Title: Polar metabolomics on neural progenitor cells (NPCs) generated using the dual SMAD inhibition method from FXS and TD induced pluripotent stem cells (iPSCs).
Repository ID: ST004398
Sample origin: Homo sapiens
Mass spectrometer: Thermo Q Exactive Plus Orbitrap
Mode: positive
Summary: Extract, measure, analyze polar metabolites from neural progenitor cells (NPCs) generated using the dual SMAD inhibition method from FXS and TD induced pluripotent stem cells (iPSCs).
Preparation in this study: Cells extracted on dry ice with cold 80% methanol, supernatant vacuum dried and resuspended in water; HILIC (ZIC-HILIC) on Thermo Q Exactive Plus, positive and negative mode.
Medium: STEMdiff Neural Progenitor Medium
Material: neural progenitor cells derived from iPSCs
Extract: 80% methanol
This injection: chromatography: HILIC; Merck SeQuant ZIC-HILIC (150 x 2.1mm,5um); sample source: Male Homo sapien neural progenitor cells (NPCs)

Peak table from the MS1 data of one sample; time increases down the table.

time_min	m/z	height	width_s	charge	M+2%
8.48	101.108	1.7e5	14	-	-
8.48	76.020	1.6e5	10	-	-
8.48	279.101	1.2e5	16	-	-
8.48	240.143	1.1e5	13	-	-
8.48	259.190	1.0e5	8	-	-
8.48	128.107	1.0e5	18	-	-
8.48	388.181	9.6e4	7	-	-
8.48	94.066	9.5e4	11	-	-
8.48	167.082	8.2e4	10	-	-
8.48	149.096	7.2e4	11	-	-
8.48	159.100	7.1e4	10	-	-
8.50	519.179	4.2e5	13	1	-
8.50	162.022	3.5e5	11	-	-
8.50	76.022	3.4e5	10	-	-
8.50	122.081	2.4e5	18	-	-
8.50	302.135	2.1e5	11	-	-
8.50	142.032	2.0e5	8	-	-
8.50	190.108	1.9e5	20	-	-
8.50	154.017	1.7e5	10	-	-
8.50	245.059	1.6e5	11	-	-
8.50	284.197	1.5e5	18	-	-
8.50	116.017	1.3e5	8	-	-
8.50	675.109	1.0e5	7	-	-
8.50	70.066	1.0e5	11	-	-
8.50	101.116	8.2e4	16	-	-
8.53	653.122	1.9e5	11	-	-
8.53	100.022	1.5e5	8	-	-
8.53	408.050	1.5e5	11	-	-
8.53	172.097	1.1e5	16	-	-
8.53	101.060	1.1e5	17	-	-
8.53	333.072	9.1e4	10	-	-
8.55	89.108	4.6e5	35	-	-
8.55	266.123	3.4e5	8	-	-
8.55	252.108	3.4e5	8	-	-
8.55	148.042	2.6e5	11	-	-
8.55	227.114	2.3e5	10	-	-
8.55	477.114	2.3e5	7	-	-
8.55	172.116	2.0e5	21	-	-
8.55	391.193	1.5e5	7	-	-
8.55	183.102	1.3e5	7	-	-
8.55	330.052	1.0e5	10	-	-
8.55	112.076	7.8e4	16	-	-
8.57	333.177	3.8e5	7	-	-
8.57	178.123	2.9e5	27	-	-
8.57	118.046	2.2e5	8	-	-
8.57	356.159	1.9e5	6	-	-
8.57	75.056	1.4e5	13	-	-
8.57	568.185	1.2e5	13	-	-
8.57	202.071	9.9e4	16	-	-
8.60	72.056	4.8e5	11	-	-
8.60	73.040	4.5e5	11	-	-
8.60	317.083	4.4e5	8	-	-
8.60	192.024	2.9e5	7	-	-
8.60	235.115	2.6e5	6	-	-
8.60	226.038	2.0e5	7	-	-
8.60	145.134	1.9e5	7	-	-
8.60	157.074	1.4e5	10	-	-
8.62	206.147	2.1e5	118	-	-
8.62	339.169	1.5e5	10	-	-
8.62	89.071	1.5e5	21	-	-
8.64	491.157	5.4e5	11	-	-
8.64	340.028	2.8e5	6	-	-
8.64	198.037	2.4e5	8	-	-
8.64	91.055	2.3e5	6	-	-
8.64	118.687	1.6e5	10	-	-
8.67	198.053	4.1e5	11	-	-
8.69	263.049	4.8e5	13	-	-
8.69	250.093	3.3e5	14	-	-
8.69	148.076	2.5e5	18	-	-
8.69	428.179	2.4e5	10	-	-
8.71	166.026	3.3e5	17	-	-
8.71	443.134	2.0e5	11	-	-
8.74	264.054	2.1e5	24	-	-
8.76	572.186	5.1e5	10	-	-
8.76	405.095	2.7e5	11	-	-
8.76	592.160	2.4e5	8	-	-
8.76	71.073	1.7e5	10	-	-
8.76	183.467	1.6e5	20	-	-
8.78	184.045	5.5e5	10	-	-
8.78	263.054	5.3e5	30	-	-
8.78	449.087	3.5e5	10	-	-
8.78	469.657	3.0e5	11	-	-
8.78	390.102	2.6e5	8	-	-
8.78	91.784	2.3e5	10	-	-
8.81	98.060	3.8e5	10	-	-
8.81	203.223	1.4e5	13	-	-
8.83	297.588	3.8e5	14	-	-
8.83	140.011	3.5e5	18	-	-
8.83	265.080	2.7e5	17	-	-
8.83	116.034	2.3e5	11	-	-
8.83	74.024	2.0e5	7	-	-
8.83	73.085	1.4e5	14	-	-
8.83	184.127	9.5e4	8	-	-
8.85	284.032	4.8e5	23	-	-
8.85	207.059	4.3e5	18	-	-
8.85	286.591	3.3e5	8	-	-
8.85	129.139	1.6e5	11	-	-
8.85	87.100	1.3e5	13	-	-
8.85	272.172	9.0e4	6	-	-
8.88	336.140	3.7e5	10	-	-
8.88	378.068	2.6e5	7	-	-
8.88	312.094	2.0e5	10	-	-
8.88	361.074	1.6e5	8	-	-
8.88	178.008	1.6e5	6	-	-
8.88	427.231	1.4e5	6	-	-
8.88	165.068	9.1e4	29	-	-
8.90	365.105	3.6e5	11	-	-
8.90	358.122	3.4e5	9	-	-
8.90	173.021	3.4e5	9	-	-
8.90	611.103	2.5e5	9	-	-
8.90	246.156	2.1e5	7	-	-
8.90	234.077	2.1e5	11	-	-
8.90	285.119	1.9e5	13	-	-
8.90	125.038	1.9e5	38	-	-
8.90	138.066	1.2e5	203	-	-
8.92	228.037	2.5e5	10	-	-
8.92	346.047	1.2e5	11	-	-
8.92	284.052	1.1e5	13	-	-
8.92	82.014	1.0e5	33	-	-
8.92	153.091	6.4e4	19	-	-
8.95	271.103	2.8e5	10	-	-
8.95	450.018	2.2e5	10	-	-
8.95	290.171	1.7e5	7	-	-
8.95	260.074	1.7e5	6	-	-
8.95	492.126	1.2e5	9	-	-
8.95	166.064	1.2e5	31	-	-
8.95	439.073	1.2e5	6	-	-
8.95	328.125	9.3e4	6	-	-
8.97	417.090	2.5e5	9	-	-
8.97	292.102	2.1e5	13	-	-
8.97	238.092	2.0e5	9	-	-
8.97	133.061	1.1e5	27	-	-
8.97	148.087	9.6e4	77	-	-
8.97	223.173	8.0e4	10	-	-
8.97	133.097	7.9e4	20	-	-
8.97	213.094	7.8e4	33	-	-
8.97	383.217	5.4e4	16	-	-
9.00	340.027	4.0e5	21	-	-
9.00	308.064	1.9e5	10	-	-
9.00	639.072	1.9e5	10	-	-
9.00	250.086	1.6e5	155	-	-
9.00	306.075	1.6e5	11	-	-
9.00	312.002	1.0e5	16	-	-
9.00	511.096	8.7e4	9	-	-
9.00	106.087	8.2e4	7	-	-
9.00	270.315	8.0e4	48	-	-
9.00	226.122	7.8e4	33	-	-
9.00	288.065	6.7e4	6	-	-
9.00	286.237	6.4e4	14	-	-
9.02	431.072	2.9e5	9	-	-
9.02	508.171	2.1e5	14	-	-
9.02	237.996	1.8e5	16	-	-
9.02	249.999	1.7e5	14	-	-
9.02	455.076	1.6e5	13	-	-
9.02	428.178	1.6e5	11	-	-
9.02	275.039	1.3e5	16	-	-
9.02	656.096	1.1e5	9	-	-
9.02	791.154	9.3e4	13	-	-
9.02	377.098	8.4e4	10	-	-
9.02	345.140	8.0e4	9	-	-
9.04	445.060	5.5e5	10	-	-
9.04	213.040	3.8e5	11	-	-
9.04	634.114	3.0e5	7	-	-
9.04	88.113	2.6e5	36	-	-
9.04	194.028	1.6e5	19	-	-
9.04	606.145	9.1e4	9	-	-
9.04	199.108	8.2e4	54	-	-
9.04	343.112	7.6e4	7	-	-
9.07	112.051	3.7e5	17	-	-
9.07	483.045	3.4e5	7	-	-
9.07	519.126	2.7e5	10	1	-
9.07	172.072	1.9e5	14	-	-
9.07	184.102	1.6e5	14	-	-
9.07	136.048	1.6e5	14	-	-
9.07	195.016	1.5e5	9	-	-
9.07	325.102	1.4e5	7	-	-
9.07	325.043	1.4e5	11	-	-
9.07	208.100	1.3e5	29	-	-
9.07	182.867	1.3e5	11	-	-
9.07	456.149	1.1e5	6	-	-
9.07	257.153	1.1e5	27	-	-
9.07	97.029	1.0e5	13	-	-
9.07	273.119	9.4e4	9	-	-
9.07	249.108	8.9e4	7	-	-
9.07	544.457	8.0e4	29	-	-
9.07	152.071	7.7e4	16	-	-
9.09	819.124	4.7e5	10	1	-
9.09	422.036	4.4e5	13	-	-
9.09	168.066	3.9e5	11	-	-
9.09	616.045	3.5e5	9	-	-
9.09	625.115	2.4e5	10	-	-
9.09	841.105	1.9e5	13	-	-
9.09	415.122	1.8e5	6	-	-
9.09	129.055	7.9e4	217	-	-
9.09	233.059	6.9e4	14	-	-
9.09	140.071	6.1e4	14	-	-
9.11	397.145	1.1e5	6	-	-
9.11	498.219	1.0e5	13	-	-
9.11	415.137	7.1e4	6	-	-
9.11	200.164	5.7e4	11	-	-
9.14	388.181	4.4e5	14	1	-
9.14	96.045	2.8e5	16	-	-
9.14	304.113	1.4e5	17	-	-
9.14	267.173	1.4e5	17	-	-
9.14	100.022	1.3e5	17	-	-
9.14	404.023	7.7e4	6	-	-
9.14	863.086	6.8e4	7	-	-
9.14	236.149	5.2e4	9	-	-
9.14	107.071	4.9e4	41	-	-
9.14	169.097	4.9e4	11	-	-
9.14	85.029	4.5e4	13	-	-
9.16	324.059	5.0e5	10	-	-
9.16	260.053	3.7e5	9	-	-
9.16	615.154	2.6e5	10	-	-
9.16	262.103	2.1e5	31	-	-
9.16	653.146	1.7e5	10	-	-
9.16	239.031	1.4e5	9	-	-
9.16	426.990	1.1e5	14	-	-
9.16	211.084	1.0e5	14	-	-
9.16	220.118	9.6e4	53	-	-
9.16	646.043	8.6e4	9	-	-
9.16	516.426	7.1e4	123	-	-
9.16	285.199	6.2e4	19	-	-
9.16	115.095	5.9e4	16	-	-
9.16	93.045	5.9e4	17	-	-
9.16	181.097	5.5e4	50	-	-
9.16	213.185	5.1e4	16	-	-
9.16	389.345	4.7e4	34	-	-
9.19	101.108	2.6e5	17	-	-
9.19	239.106	2.0e5	36	-	-
9.19	408.272	1.0e5	281	-	-
9.19	282.035	7.4e4	6	-	-
9.19	561.197	6.0e4	10	-	-
9.19	168.123	5.3e4	16	-	-
9.19	187.108	4.7e4	13	-	-
9.21	276.119	3.5e5	13	-	-
9.21	215.154	2.2e5	10	-	-
9.21	652.053	2.2e5	9	-	-
9.21	214.969	1.9e5	7	-	-
9.21	107.061	1.7e5	20	-	-
9.21	304.100	1.4e5	10	-	-
9.21	102.067	7.9e4	100	-	-
9.21	160.097	6.2e4	83	-	-
9.21	173.128	5.7e4	17	-	-
9.21	124.112	5.3e4	14	-	-
9.21	326.096	4.9e4	9	-	-
9.21	171.157	4.6e4	46	-	-
9.23	365.105	4.7e5	13	1	-
9.23	191.066	3.3e5	14	-	-
9.23	128.954	1.4e5	9	-	-
9.23	381.079	8.9e4	14	-	-
9.23	143.040	6.9e4	27	-	-
9.23	284.032	6.0e4	6	-	-
9.23	137.107	5.6e4	11	-	-
9.23	110.027	4.7e4	26	-	-
9.26	234.077	2.8e5	10	-	-
9.26	204.134	2.5e5	11	-	-
9.26	346.047	1.8e5	9	-	-
9.26	205.082	1.4e5	24	-	-
9.26	436.142	1.4e5	7	-	-
9.26	154.086	7.5e4	200	-	-
9.26	749.107	7.3e4	7	-	-
9.26	279.686	6.2e4	11	-	-
9.26	318.129	5.9e4	13	-	-
9.26	124.044	5.1e4	14	-	-
9.28	185.990	3.8e5	9	-	-
9.28	89.108	3.2e5	10	-	-
9.28	262.151	2.4e5	9	-	-
9.28	250.051	2.0e5	11	-	-
9.28	347.074	1.9e5	7	-	-
9.28	190.992	1.4e5	6	-	-
9.28	349.054	1.3e5	9	-	-
9.28	275.171	1.1e5	10	-	-
9.28	218.150	1.0e5	7	-	-
9.28	269.099	8.9e4	159	-	-
9.28	348.991	8.1e4	6	-	-
9.28	157.074	8.0e4	14	-	-
9.28	227.064	6.4e4	6	-	-
9.28	126.128	4.8e4	41	-	-
9.28	138.091	4.4e4	9	-	-
9.28	85.040	4.3e4	10	-	-
9.31	277.139	5.4e5	10	1	-
9.31	120.966	3.6e5	11	-	-
9.31	364.994	2.6e5	7	-	-
9.31	241.985	2.0e5	9	-	-
9.31	129.139	2.0e5	11	-	-
9.31	205.022	1.9e5	9	-	-
9.31	246.049	1.5e5	9	-	-
9.31	353.062	1.4e5	13	-	-
9.31	203.223	1.2e5	7	-	-
9.31	303.177	1.0e5	10	-	-
9.31	137.046	7.8e4	9	-	-
9.31	385.059	7.6e4	6	-	-
9.31	414.160	5.8e4	7	-	-
9.31	141.091	4.6e4	17	-	-
9.33	327.009	3.2e5	9	-	-
9.33	325.092	3.1e5	7	-	-
9.33	466.020	3.0e5	7	-	-
9.33	232.140	2.9e5	7	-	-
9.33	205.035	2.7e5	13	-	-
9.33	187.071	2.1e5	13	-	-
9.33	179.982	1.6e5	11	-	-
9.33	347.167	1.5e5	9	-	-
9.33	488.002	1.5e5	7	-	-
9.33	468.029	1.4e5	6	-	-
9.33	161.993	6.9e4	9	-	-
9.33	134.071	6.2e4	17	-	-
9.33	143.118	6.0e4	40	-	-
9.35	220.004	4.9e5	11	-	-
9.35	446.046	3.5e5	9	-	-
9.35	565.083	2.2e5	7	-	-
9.35	469.105	1.8e5	10	-	-
9.35	289.162	1.2e5	10	-	-
9.35	353.114	1.1e5	9	-	-
9.35	190.050	6.7e4	223	-	-
9.35	309.165	6.5e4	10	-	-
9.35	212.084	6.4e4	36	-	-
9.35	111.044	6.3e4	173	-	-
9.35	278.211	3.9e4	14	-	-
9.38	532.187	2.7e5	10	-	-
9.38	589.029	1.9e5	9	-	-
9.38	400.146	1.9e5	16	-	-
9.38	444.960	1.7e5	7	-	-
9.38	302.999	8.8e4	7	-	-
9.38	730.048	8.8e4	6	-	-
9.38	500.968	8.6e4	6	-	-
9.38	402.991	7.9e4	6	-	-
9.38	167.082	5.7e4	49	-	-
9.40	299.970	3.9e5	7	-	-
9.40	422.978	3.5e5	7	-	-
9.40	401.918	1.5e5	10	-	-
9.40	470.144	6.8e4	23	-	-
9.40	143.023	5.5e4	10	-	-
9.40	186.221	5.2e4	7	-	-
9.40	183.149	4.7e4	21	-	-
9.40	201.123	4.5e4	30	-	-
9.42	545.987	3.0e5	7	-	-
9.42	567.969	1.3e5	6	-	-
9.42	142.021	8.8e4	13	-	-
9.42	283.967	6.9e4	14	-	-
9.42	400.975	6.3e4	14	-	-
9.42	114.128	4.9e4	19	-	-
9.42	105.045	4.9e4	13	-	-
9.42	174.149	4.5e4	13	-	-
9.42	284.295	4.5e4	27	-	-
9.42	222.149	3.9e4	20	-	-
9.45	379.936	4.8e5	13	-	-
9.45	524.927	2.0e5	7	-	-
9.45	457.926	1.2e5	11	-	-
9.45	240.142	7.5e4	60	-	-
9.45	211.133	6.7e4	16	-	-
9.45	168.077	6.4e4	56	-	-
9.45	97.029	6.3e4	6	-	-
9.45	182.092	6.0e4	14	-	-
9.45	251.070	6.0e4	62	-	-
9.45	147.055	3.7e4	9	-	-
9.47	138.055	3.1e5	16	-	-
9.47	599.835	2.7e5	10	-	-
9.47	221.077	1.9e5	13	-	-
9.47	562.911	5.8e4	6	-	-
9.47	439.903	5.1e4	9	-	-
9.47	152.107	4.9e4	20	-	-
9.47	150.091	4.7e4	20	-	-
9.47	88.040	4.6e4	10	-	-
9.47	304.079	3.8e4	9	-	-
9.50	481.884	4.7e5	11	-	-
9.50	433.887	3.1e5	11	-	-
9.50	144.982	2.6e5	59	-	-
9.50	263.123	2.3e5	10	-	-
9.50	519.869	1.8e5	10	-	-
9.50	235.092	1.8e5	16	-	-
9.50	311.164	1.7e5	50	-	-
9.50	217.082	1.2e5	11	-	-
9.50	311.090	9.0e4	21	-	-
9.50	269.211	6.9e4	76	-	-
9.50	184.084	6.7e4	10	-	-
9.50	476.093	6.5e4	7	-	-
9.50	205.004	5.5e4	14	-	-
9.50	210.149	5.3e4	43	-	-
9.50	168.138	5.2e4	19	-	-
9.50	308.109	5.1e4	31	-	-
9.50	194.154	4.9e4	23	-	-
9.50	139.050	4.5e4	14	-	-
9.52	98.985	3.7e5	10	-	-
9.52	357.933	2.6e5	27	1	-
9.52	146.980	1.2e5	34	-	-
9.52	140.011	9.1e4	10	-	-
9.52	395.876	8.1e4	7	-	-
9.52	233.059	6.8e4	34	-	-
9.52	636.760	5.6e4	7	-	-
9.52	663.453	4.5e4	10	-	-
9.52	182.118	4.5e4	14	-	-
9.52	145.050	4.1e4	10	-	-
9.52	124.112	4.0e4	13	-	-
9.52	402.056	3.8e4	6	-	-
9.54	248.076	3.9e5	21	-	-
9.54	476.827	1.8e5	14	-	-
9.54	396.861	1.8e5	19	-	-
9.54	106.050	1.7e5	17	-	-
9.54	556.793	1.6e5	13	-	-
